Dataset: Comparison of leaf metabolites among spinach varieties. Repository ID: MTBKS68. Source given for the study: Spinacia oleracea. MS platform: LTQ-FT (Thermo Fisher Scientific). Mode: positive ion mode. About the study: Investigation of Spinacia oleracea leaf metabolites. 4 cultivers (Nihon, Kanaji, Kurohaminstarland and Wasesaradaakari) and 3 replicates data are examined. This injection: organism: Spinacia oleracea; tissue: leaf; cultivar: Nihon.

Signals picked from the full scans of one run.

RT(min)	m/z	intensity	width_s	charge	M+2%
22.18	252.085	4.4e4	15	-	-
22.18	247.556	4.1e4	7	-	-
22.18	378.030	2.2e4	46	-	-
22.18	247.553	1.8e4	7	-	-
22.18	610.211	1.1e4	114	-	-
22.21	181.122	3.6e4	8	-	-
22.21	496.124	2.9e4	7	-	-
22.21	685.161	2.8e4	7	-	-
22.24	247.557	4.6e4	8	-	-
22.24	641.171	4.3e4	8	-	-
22.24	1103.388	1.7e4	8	-	-
22.27	935.245	3.3e4	10	-	-
22.27	236.184	3.1e4	19	-	-
22.27	609.217	2.7e4	10	-	-
22.27	252.082	1.7e4	12	-	-
22.30	804.224	3.7e4	8	-	-
22.30	269.113	2.1e4	8	-	-
22.30	401.596	2.0e4	6	-	-
22.33	401.592	2.0e4	10	-	-
22.38	969.675	1.4e4	52	-	-
22.38	378.041	9.8e3	22	-	-
22.44	249.205	1.8e4	13	-	-
22.48	650.265	5.0e4	9	-	-
22.48	425.092	2.4e4	14	-	-
22.48	143.118	1.3e4	64	-	-
22.52	456.597	4.5e4	10	-	-
22.52	1239.869	4.4e4	10	3	-
22.52	929.903	3.5e4	10	-	-
22.52	236.184	3.4e4	10	-	-
22.52	142.098	2.1e4	12	-	-
22.52	249.206	2.0e4	37	-	-
22.52	835.240	1.2e4	10	-	-
22.55	633.239	4.1e4	14	-	-
22.55	649.234	2.7e4	10	-	-
22.61	266.232	4.3e4	16	-	-
22.61	694.161	2.5e4	18	-	-
22.64	509.311	2.8e4	12	-	-
22.64	519.207	2.7e4	11	-	-
22.64	491.300	2.3e4	12	-	-
22.68	484.184	3.9e4	10	-	-
22.68	624.212	1.2e4	8	-	-
22.71	666.260	1.2e4	19	-	-
22.74	827.406	5.0e4	12	-	-
22.74	581.114	3.7e4	9	-	-
22.74	1119.520	3.0e4	9	-	-
22.74	394.325	1.8e4	26	-	-
22.74	559.181	1.6e4	8	-	-
22.74	207.159	8.5e3	18	-	-
22.78	841.422	3.1e4	12	-	-
22.83	1166.558	3.9e4	10	-	-
22.83	324.207	1.1e4	14	-	-
22.91	626.244	5.0e4	11	1	-
22.91	622.213	3.5e4	16	-	-
22.91	609.299	8.8e3	61	-	-
22.94	469.353	2.1e4	23	1	-
22.94	376.042	1.9e4	22	-	-
22.94	609.264	1.7e4	187	-	-
22.94	810.934	1.1e4	18	-	-
22.98	188.019	7.2e3	14	-	-
23.04	708.359	4.9e4	9	-	-
23.04	540.612	4.0e4	30	3	-
23.04	431.190	2.0e4	7	-	-
23.09	269.138	2.4e4	6	-	-
23.12	236.184	3.3e4	42	-	-
23.12	142.098	2.0e4	8	-	-
23.12	810.379	1.8e4	18	-	-
23.12	394.333	1.1e4	12	-	-
23.12	609.229	9.6e3	14	-	-
23.15	308.122	2.0e4	16	-	-
23.15	810.399	1.9e4	33	-	-
23.15	224.185	1.7e4	103	-	-
23.18	695.292	4.4e4	11	1	-
23.18	861.375	4.3e4	7	-	-
23.18	878.402	3.4e4	7	-	-
23.21	142.097	3.1e4	9	-	-
23.24	143.118	1.3e4	32	-	-
23.27	780.318	3.3e4	8	-	-
23.27	145.548	1.5e4	10	-	-
23.32	455.191	4.9e4	10	-	-
23.32	899.371	4.3e4	14	1	-
23.32	1119.521	2.8e4	8	-	-
23.32	955.460	2.3e4	18	2	-
23.32	145.549	1.4e4	10	-	-
23.32	145.549	1.4e4	8	-	-
23.38	833.214	4.1e4	9	-	-
23.38	817.237	3.9e4	17	-	-
23.38	376.043	1.9e4	8	-	-
23.38	378.026	1.6e4	60	-	-
23.41	142.097	2.8e4	16	-	-
23.41	408.600	2.4e4	8	-	-
23.41	249.206	2.0e4	36	-	-
23.41	223.436	8.9e3	21	-	-
23.41	607.265	7.7e3	45	-	-
23.44	266.232	4.4e4	30	-	-
23.44	839.335	2.3e4	8	-	-
23.44	626.244	1.6e4	15	-	-
23.47	609.217	4.6e4	19	1	-
23.51	622.212	2.4e4	9	-	-
23.51	611.287	2.3e4	28	-	-
23.56	377.041	4.1e4	47	-	-
